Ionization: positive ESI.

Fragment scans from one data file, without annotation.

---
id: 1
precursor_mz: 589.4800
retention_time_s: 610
peak_mz: [65.4982,589.4805]
int: [0.05,1.00]

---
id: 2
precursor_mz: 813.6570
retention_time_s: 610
peak_mz: [90.4073,319.2246,557.4172,813.6577]
int: [0.05,0.04,0.02,1.00]

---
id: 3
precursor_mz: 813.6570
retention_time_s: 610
peak_mz: [90.4073,319.2245,813.6577]
int: [0.05,0.03,1.00]

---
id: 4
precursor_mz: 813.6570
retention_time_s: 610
peak_mz: [90.4073,813.6587]
int: [0.05,1.00]

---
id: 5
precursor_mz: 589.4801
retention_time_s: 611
peak_mz: [589.4801]
int: [1.00]

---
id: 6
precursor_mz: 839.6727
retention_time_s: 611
peak_mz: [95.0855,319.2245,557.4174,639.4927,839.6730]
int: [0.01,0.03,0.02,0.01,1.00]

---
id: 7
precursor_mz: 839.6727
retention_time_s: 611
peak_mz: [93.2979,839.6730]
int: [0.05,1.00]

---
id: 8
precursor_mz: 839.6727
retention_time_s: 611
peak_mz: [839.6731]
int: [1.00]

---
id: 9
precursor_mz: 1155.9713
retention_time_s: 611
peak_mz: [589.4801,590.4831]
int: [1.00,0.07]

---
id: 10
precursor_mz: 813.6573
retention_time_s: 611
peak_mz: [319.2241,557.4171,613.4827,813.6579]
int: [0.04,0.02,0.01,1.00]

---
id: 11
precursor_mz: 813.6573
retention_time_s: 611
peak_mz: [90.4073,319.2242,557.4173,813.6577]
int: [0.05,0.03,0.02,1.00]

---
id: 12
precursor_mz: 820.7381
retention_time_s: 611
peak_mz: [820.7383]
int: [1.00]

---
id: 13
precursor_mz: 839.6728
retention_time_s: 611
peak_mz: [813.6573,814.6608,815.6630,816.6619,839.6727]
int: [1.00,0.56,0.22,0.06,0.96]

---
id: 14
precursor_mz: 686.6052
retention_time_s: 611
peak_mz: [76.2718,686.6047]
int: [0.21,1.00]

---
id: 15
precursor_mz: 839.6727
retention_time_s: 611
peak_mz: [93.2979,319.2244,557.4165,839.6727]
int: [0.05,0.03,0.02,1.00]

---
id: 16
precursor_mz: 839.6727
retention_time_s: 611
peak_mz: [93.2980,319.2247,839.6730]
int: [0.05,0.03,1.00]

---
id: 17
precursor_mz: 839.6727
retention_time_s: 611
peak_mz: [93.2980,839.6727]
int: [0.05,1.00]

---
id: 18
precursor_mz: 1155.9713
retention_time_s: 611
peak_mz: [589.4800,590.4832]
int: [1.00,0.07]

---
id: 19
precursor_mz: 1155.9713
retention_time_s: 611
peak_mz: [589.4801,590.4837]
int: [1.00,0.09]

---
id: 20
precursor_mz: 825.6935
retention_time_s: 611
peak_mz: [825.6934]
int: [1.00]

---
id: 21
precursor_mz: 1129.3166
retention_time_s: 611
peak_mz: [1128.3158,1129.3164]
int: [0.80,1.00]

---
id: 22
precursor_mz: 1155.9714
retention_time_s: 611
peak_mz: [589.4804,590.4835]
int: [1.00,0.08]

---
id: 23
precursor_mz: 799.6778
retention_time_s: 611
peak_mz: [88.8540,799.6791]
int: [0.05,1.00]

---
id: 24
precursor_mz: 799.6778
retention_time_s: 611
peak_mz: [799.6788]
int: [1.00]

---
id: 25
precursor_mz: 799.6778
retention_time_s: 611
peak_mz: [799.6777]
int: [1.00]

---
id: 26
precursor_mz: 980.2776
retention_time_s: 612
peak_mz: [980.2776]
int: [1.00]

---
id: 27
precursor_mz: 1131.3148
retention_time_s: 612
peak_mz: [1128.3159,1129.3170,1131.3151]
int: [0.89,1.00,0.75]

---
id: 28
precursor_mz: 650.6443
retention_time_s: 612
peak_mz: [650.6443]
int: [1.00]

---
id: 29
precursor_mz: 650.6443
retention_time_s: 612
peak_mz: [284.2948,632.6338,650.6489]
int: [0.20,0.81,1.00]

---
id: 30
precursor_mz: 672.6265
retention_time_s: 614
peak_mz: [672.6266]
int: [1.00]

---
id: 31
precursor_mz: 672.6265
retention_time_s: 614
peak_mz: [672.4627,672.6263]
int: [0.11,1.00]

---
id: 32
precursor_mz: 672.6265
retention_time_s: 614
peak_mz: [672.6284]
int: [1.00]

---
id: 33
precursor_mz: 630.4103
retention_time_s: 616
peak_mz: [630.4103]
int: [1.00]

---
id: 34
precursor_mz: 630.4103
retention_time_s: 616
peak_mz: [164.0083,630.4084]
int: [0.28,1.00]

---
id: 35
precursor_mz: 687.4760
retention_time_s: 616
peak_mz: [686.4724,687.4760]
int: [1.00,0.40]

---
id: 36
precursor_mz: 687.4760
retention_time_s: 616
peak_mz: [164.0084,687.4706]
int: [0.19,1.00]

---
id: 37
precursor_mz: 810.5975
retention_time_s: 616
peak_mz: [86.0964,146.9818,627.5325,751.5247,810.5984]
int: [0.29,0.26,0.28,0.57,1.00]

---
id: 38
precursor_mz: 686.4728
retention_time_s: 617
peak_mz: [120.9662,164.0084,545.4545,643.4310,686.4634]
int: [0.08,0.13,0.05,0.08,1.00]

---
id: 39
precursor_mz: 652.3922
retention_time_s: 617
peak_mz: [652.3922]
int: [1.00]

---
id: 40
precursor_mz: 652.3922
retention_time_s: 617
peak_mz: [652.3916]
int: [1.00]

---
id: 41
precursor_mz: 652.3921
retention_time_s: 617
peak_mz: [72.4886,124.9376,167.9797,652.3924]
int: [0.05,0.18,0.11,1.00]

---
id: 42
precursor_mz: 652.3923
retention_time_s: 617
peak_mz: [72.4886,124.9375,167.9798,652.3922]
int: [0.05,0.17,0.11,1.00]

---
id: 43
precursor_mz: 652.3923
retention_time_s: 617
peak_mz: [124.9375,167.9797,652.3922]
int: [0.17,0.11,1.00]

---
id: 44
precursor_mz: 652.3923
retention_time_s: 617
peak_mz: [124.9374,167.9797,359.1594,652.3924]
int: [0.03,0.06,0.03,1.00]

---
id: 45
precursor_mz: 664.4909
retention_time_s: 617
peak_mz: [664.4911]
int: [1.00]

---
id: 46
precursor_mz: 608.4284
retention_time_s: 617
peak_mz: [467.4093]
int: [1.00]

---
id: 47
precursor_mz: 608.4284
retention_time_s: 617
peak_mz: [467.4091,608.4286]
int: [1.00,0.17]

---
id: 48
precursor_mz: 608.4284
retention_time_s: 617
peak_mz: [467.4094,608.4256]
int: [1.00,0.18]

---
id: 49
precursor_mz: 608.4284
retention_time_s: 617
peak_mz: [467.4091,608.4286]
int: [1.00,0.15]

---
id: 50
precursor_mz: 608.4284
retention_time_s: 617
peak_mz: [467.4091,608.4285]
int: [1.00,0.20]

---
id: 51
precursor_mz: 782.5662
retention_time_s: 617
peak_mz: [723.4923,782.5657]
int: [0.59,1.00]

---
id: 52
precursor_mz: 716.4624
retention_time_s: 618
peak_mz: [716.4623]
int: [1.00]

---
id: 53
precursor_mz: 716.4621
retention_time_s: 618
peak_mz: [86.0963,162.9558,575.5029,657.3890,716.4618]
int: [0.09,0.11,0.76,0.31,1.00]

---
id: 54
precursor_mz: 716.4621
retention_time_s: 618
peak_mz: [575.5032,657.3889]
int: [1.00,0.21]

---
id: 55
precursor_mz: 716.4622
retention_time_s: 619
peak_mz: [162.9557,575.5028,657.3888,716.4587]
int: [0.12,0.65,0.32,1.00]

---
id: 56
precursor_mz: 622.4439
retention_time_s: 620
peak_mz: [622.4439]
int: [1.00]

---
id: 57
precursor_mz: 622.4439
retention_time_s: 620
peak_mz: [184.0734,622.4438]
int: [1.00,0.58]

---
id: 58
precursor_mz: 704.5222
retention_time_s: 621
peak_mz: [704.5223]
int: [1.00]

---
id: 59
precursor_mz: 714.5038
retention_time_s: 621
peak_mz: [714.5038]
int: [1.00]

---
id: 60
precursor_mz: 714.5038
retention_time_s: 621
peak_mz: [79.3900,714.5037]
int: [0.05,1.00]
